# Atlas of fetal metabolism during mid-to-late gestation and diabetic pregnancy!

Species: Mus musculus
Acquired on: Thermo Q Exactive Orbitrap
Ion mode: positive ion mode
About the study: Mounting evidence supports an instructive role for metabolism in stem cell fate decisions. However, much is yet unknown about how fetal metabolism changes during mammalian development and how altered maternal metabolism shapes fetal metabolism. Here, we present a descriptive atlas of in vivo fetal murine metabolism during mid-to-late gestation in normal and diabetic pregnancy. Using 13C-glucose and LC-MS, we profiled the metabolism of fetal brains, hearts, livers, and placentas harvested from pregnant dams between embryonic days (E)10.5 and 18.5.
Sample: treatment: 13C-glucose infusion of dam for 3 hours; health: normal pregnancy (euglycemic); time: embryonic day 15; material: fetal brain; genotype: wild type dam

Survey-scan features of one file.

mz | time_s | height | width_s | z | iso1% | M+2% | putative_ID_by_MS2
94.9300 | 1027 | 3.3e6 | 21 | - | - | - |
138.9193 | 1027 | 8.4e5 | 24 | 1 | 1 | 16 |
276.8310 | 1027 | 5.6e5 | 20 | 1 | 3 | 28 |
96.9280 | 1027 | 5.1e5 | 28 | - | - | - |
232.8413 | 1027 | 3.1e5 | 20 | - | - | - |
376.7869 | 1027 | 2.3e5 | 20 | - | - | - |
144.9273 | 1089 | 2.2e5 | 35 | - | - | - |
118.0864 | 1330 | 4.1e5 | 89 | - | - | - |
212.0946 | 1375 | 8.7e6 | 334 | 1 | 7 | 5 | C7H18NO4S+
276.1952 | 1375 | 8.3e5 | 27 | 1 | 18 | 1 | C17H26NO2+
228.1954 | 1378 | 2.8e5 | 27 | 1 | 13 | - | C13H26NO2+
202.1798 | 1388 | 5.8e5 | 38 | 1 | 11 | - | 4-Hydroxy-1-(2-hydroxyethyl)-2,2,6,6-tetramethylpiperidine, C11H23NO2 [M+H]+
274.2732 | 1391 | 2.9e5 | 17 | 1 | 16 | - |
246.2422 | 1391 | 2.7e5 | 21 | 1 | 14 | - | C14H32NO2+
171.1489 | 1504 | 2.9e5 | 892 | - | - | - |
